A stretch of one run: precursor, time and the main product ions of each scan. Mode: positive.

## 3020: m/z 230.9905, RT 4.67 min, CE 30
158.027	100
214.090	79
141.001	73
230.990	7
95.049	6
216.801	6
216.778	6
57.070	4
77.040	3
114.141	3

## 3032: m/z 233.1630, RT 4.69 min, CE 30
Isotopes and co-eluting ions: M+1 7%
117.085	100

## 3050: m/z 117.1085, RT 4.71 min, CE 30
89.090	100
75.063	16
107.101	12

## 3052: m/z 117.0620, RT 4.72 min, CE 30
89.090	100
75.063	15
107.101	11

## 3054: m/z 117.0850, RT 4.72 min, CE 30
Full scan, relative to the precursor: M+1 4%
117.085	100
89.090	10
75.063	1
107.101	1

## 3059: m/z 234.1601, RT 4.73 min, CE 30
117.085	100
118.089	69

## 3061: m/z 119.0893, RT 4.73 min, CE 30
119.090	100
89.090	7
91.055	6
96.053	2
53.039	1

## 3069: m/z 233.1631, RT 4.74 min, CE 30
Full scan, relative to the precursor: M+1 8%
117.085	100

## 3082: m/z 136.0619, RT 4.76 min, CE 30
136.062	100
119.035	2

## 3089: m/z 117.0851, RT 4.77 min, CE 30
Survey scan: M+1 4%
117.085	100
89.090	8
52.079	1

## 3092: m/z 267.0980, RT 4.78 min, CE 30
150.055	100
267.098	10

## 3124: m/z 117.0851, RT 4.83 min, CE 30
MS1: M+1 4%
117.085	100
89.090	9
75.063	1
107.101	1
50.920	1

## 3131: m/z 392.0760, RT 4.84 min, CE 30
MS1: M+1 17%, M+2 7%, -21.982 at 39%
392.077	100
230.024	70
185.042	3

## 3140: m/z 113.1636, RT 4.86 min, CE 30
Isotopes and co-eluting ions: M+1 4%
70.065	100

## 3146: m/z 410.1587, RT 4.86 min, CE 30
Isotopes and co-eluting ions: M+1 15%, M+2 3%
410.154	100
248.097	40
247.094	24

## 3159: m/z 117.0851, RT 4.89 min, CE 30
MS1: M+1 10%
117.085	100
89.090	11
107.101	1
85.071	1
115.143	1

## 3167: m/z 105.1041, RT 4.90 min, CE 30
61.084	100
60.081	70
59.069	8
58.065	5

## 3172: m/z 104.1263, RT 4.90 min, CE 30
60.081	100
58.065	8
59.073	2

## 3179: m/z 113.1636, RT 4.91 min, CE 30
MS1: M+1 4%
113.164	100
69.137	26

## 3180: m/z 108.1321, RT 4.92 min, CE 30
108.132	100
60.081	12
61.087	7
58.066	2
59.073	1

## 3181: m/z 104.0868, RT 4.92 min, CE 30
60.081	100
58.065	9
59.073	3

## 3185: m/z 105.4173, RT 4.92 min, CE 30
61.084	100
60.081	72
59.069	6
58.066	5

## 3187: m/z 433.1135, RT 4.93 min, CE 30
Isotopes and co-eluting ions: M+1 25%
287.055	100

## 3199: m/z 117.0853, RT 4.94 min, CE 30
117.085	100
89.090	10
71.068	1
107.101	1

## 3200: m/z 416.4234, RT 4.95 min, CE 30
220.209	100
119.086	97
120.090	51
60.043	43

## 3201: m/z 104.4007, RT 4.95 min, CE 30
60.081	100
58.066	9
59.073	3

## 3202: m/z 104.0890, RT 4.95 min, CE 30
60.081	100
58.065	9
59.073	3

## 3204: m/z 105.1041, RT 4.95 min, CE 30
61.084	100
60.081	76
59.069	8
58.066	6

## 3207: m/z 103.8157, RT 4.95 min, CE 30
60.081	100
58.065	9
59.073	2

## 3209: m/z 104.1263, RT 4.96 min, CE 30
60.081	100
58.065	8
59.073	3

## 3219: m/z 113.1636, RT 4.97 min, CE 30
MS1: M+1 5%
113.164	100
69.137	26
66.115	1
68.130	1

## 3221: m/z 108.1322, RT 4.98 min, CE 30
108.132	100
60.081	12
61.087	7
58.065	2
59.073	1

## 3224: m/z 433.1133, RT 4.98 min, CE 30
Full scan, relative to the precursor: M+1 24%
287.055	100

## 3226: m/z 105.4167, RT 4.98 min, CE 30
61.084	100
60.081	75
59.069	9
58.065	6

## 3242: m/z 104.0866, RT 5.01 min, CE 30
60.081	100
58.065	10
59.073	2

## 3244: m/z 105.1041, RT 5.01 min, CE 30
61.084	100
60.081	72
59.069	8
58.065	5

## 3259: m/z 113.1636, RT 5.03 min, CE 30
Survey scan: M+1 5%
113.164	100
69.137	26
66.116	1

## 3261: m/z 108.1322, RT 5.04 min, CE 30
108.132	100
60.081	11
61.087	7
58.066	2

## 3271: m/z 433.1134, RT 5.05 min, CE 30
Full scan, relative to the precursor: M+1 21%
287.055	100

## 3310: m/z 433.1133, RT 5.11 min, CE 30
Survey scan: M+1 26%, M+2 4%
287.055	100

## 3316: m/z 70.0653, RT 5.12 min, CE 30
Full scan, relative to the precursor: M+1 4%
70.065	100
68.050	2

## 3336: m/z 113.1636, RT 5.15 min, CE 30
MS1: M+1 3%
70.065	100
96.044	93
71.069	71

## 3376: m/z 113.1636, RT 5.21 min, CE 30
70.065	100
96.045	83
96.081	70
70.029	56

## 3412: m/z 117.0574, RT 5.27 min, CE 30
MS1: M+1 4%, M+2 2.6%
117.057	100
90.047	6
66.047	2
89.039	1

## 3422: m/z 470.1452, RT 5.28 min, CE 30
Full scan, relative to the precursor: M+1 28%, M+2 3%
130.065	100

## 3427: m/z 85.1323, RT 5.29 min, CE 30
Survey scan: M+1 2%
57.034	100
57.053	80
62.087	55
55.018	49

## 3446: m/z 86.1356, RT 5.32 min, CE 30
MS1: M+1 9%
58.065	100
69.034	35
69.070	29
83.993	25

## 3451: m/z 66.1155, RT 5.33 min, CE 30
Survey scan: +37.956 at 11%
66.116	100
62.087	2

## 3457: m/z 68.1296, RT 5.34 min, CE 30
66.116	100
68.130	4

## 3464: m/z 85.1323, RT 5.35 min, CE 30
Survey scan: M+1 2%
68.130	100
66.116	52
85.132	44

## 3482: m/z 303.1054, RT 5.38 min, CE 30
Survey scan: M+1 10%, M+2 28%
303.105	100
75.773	1

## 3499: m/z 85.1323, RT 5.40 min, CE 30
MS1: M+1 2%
68.130	100
66.116	51
85.132	45

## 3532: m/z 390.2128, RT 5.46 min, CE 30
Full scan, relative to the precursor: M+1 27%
121.065	100
138.091	55

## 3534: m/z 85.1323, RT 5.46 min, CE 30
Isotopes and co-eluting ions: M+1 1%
57.034	100
57.053	62
68.049	58

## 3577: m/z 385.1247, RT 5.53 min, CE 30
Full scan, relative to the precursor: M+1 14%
96.706	100
170.478	97
246.935	96
51.651	93
77.360	92
210.329	91
156.729	88
80.435	85

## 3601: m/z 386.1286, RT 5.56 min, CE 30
207.065	100
175.039	49
126.837	13
248.948	13
157.191	12

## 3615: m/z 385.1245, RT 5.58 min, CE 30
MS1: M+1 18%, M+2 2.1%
213.838	100
269.040	42
74.146	11
283.953	11
78.550	11
55.336	10
167.452	10
73.518	10

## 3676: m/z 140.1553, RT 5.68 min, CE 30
140.155	100
96.129	17
70.065	2
95.895	1

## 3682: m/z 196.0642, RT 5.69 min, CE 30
196.064	100
95.086	26
84.044	21
81.070	15

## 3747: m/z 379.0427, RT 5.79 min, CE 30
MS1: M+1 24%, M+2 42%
379.040	100
100.904	20
162.232	15
169.445	14
63.849	14
61.822	13

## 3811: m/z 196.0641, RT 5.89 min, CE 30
196.064	100
95.086	20
84.045	18

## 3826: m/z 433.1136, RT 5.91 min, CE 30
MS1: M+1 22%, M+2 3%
287.055	100

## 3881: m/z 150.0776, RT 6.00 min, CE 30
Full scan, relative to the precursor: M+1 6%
150.078	100
150.049	1
150.114	1
150.100	1
150.107	1

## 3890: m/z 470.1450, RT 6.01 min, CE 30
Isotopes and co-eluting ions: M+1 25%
130.065	100

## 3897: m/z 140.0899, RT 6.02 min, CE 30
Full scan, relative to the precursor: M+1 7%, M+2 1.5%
140.090	100
97.084	7
113.079	2

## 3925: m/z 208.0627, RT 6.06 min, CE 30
176.042	100
148.047	46
120.053	35
119.049	14
175.039	13
147.044	11
92.058	9
131.069	6
91.054	6
158.043	5

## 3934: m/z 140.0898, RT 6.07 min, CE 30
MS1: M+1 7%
140.090	100
97.084	7
113.079	2
95.068	1

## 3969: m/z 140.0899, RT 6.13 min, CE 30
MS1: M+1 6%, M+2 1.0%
140.090	100
97.084	8
113.079	2

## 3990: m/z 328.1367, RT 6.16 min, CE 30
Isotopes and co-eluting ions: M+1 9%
60.056	100

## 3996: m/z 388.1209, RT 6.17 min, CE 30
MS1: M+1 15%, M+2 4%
60.056	100

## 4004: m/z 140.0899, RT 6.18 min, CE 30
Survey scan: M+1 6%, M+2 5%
140.090	100
97.084	7
113.079	2

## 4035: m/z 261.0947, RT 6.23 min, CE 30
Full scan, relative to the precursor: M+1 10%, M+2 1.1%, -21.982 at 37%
261.095	100
216.129	1

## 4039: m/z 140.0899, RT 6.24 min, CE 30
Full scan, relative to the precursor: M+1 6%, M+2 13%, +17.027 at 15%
140.090	100
97.084	7
113.079	1

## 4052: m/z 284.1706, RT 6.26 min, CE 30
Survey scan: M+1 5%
89.108	100
136.062	25

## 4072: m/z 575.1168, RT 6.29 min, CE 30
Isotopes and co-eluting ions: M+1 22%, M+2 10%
575.116	100
315.134	26
165.821	14

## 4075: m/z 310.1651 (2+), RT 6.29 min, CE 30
251.092	100
310.165	72
332.125	10
252.095	9
216.760	3
114.565	2
59.073	2

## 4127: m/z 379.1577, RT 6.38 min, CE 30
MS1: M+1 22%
379.158	100
217.105	5

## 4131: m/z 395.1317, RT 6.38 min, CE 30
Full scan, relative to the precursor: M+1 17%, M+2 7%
395.131	100

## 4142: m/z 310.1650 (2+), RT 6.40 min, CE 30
251.091	100
310.165	79
332.125	37
114.565	12
59.073	12
126.068	10
252.096	7
58.065	5
144.102	5
207.065	4

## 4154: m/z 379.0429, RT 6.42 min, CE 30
132.084	100
217.104	96
214.132	57
133.088	57
84.081	33
379.044	11
104.993	10

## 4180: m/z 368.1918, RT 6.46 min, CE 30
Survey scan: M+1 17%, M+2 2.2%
242.107	100
53.000	95
280.002	89

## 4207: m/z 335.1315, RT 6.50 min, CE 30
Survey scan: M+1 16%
335.131	100
173.079	3

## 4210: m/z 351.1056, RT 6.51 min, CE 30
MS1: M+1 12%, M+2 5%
351.105	100

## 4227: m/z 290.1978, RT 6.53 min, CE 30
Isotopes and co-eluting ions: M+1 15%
160.076	100
145.052	6
290.198	4

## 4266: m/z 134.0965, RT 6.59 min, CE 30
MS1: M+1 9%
134.097	100
132.081	1

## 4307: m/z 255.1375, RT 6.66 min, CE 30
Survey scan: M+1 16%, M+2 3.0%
210.080	100

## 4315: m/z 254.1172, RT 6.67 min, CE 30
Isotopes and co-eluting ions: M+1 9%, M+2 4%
210.080	100
254.117	7

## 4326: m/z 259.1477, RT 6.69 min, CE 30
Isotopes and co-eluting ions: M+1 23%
177.070	100
103.877	84
179.819	82
88.949	77

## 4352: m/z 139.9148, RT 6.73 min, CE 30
65.473	100
60.634	95
83.797	94
105.455	93
91.858	93
57.115	92
100.786	90
99.528	90
105.811	89
73.259	87

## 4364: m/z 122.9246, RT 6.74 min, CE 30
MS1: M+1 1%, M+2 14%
80.050	100
107.993	52
55.021	48

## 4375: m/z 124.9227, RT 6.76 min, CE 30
82.065	100
81.045	45
64.951	8

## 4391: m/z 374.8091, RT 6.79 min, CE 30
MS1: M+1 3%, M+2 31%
122.925	100
206.886	45

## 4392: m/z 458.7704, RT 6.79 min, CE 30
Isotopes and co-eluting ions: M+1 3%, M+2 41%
122.925	100
206.886	58
290.847	7

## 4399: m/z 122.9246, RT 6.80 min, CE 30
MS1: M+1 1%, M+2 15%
61.572	100
57.562	97

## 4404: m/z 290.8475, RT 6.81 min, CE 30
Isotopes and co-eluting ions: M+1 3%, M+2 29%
122.925	100
206.886	9

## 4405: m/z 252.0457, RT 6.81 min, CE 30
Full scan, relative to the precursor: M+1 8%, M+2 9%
216.760	100
181.131	25
147.152	24
89.997	21

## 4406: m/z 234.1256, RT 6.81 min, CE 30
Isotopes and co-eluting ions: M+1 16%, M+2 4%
234.125	100
170.101	42
69.070	39
218.810	37
219.787	18

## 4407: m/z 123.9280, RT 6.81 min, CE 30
68.011	100
90.870	95

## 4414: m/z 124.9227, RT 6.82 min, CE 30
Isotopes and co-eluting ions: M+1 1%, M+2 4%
54.060	100
103.032	98
52.693	97
75.321	92
92.045	90
53.131	82

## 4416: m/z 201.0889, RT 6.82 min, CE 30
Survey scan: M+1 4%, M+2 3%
70.602	100
141.355	96
71.188	95
51.923	93
74.272	90
163.668	88
138.941	88
51.244	86

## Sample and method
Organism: Arabidopsis thaliana
MS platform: Thermo Q Exactive HF hybrid Orbitrap
Method: HILIC amide, positive mode
Material: plant tissue
Project: Arabidopsis Nit1 knockout metabolomics
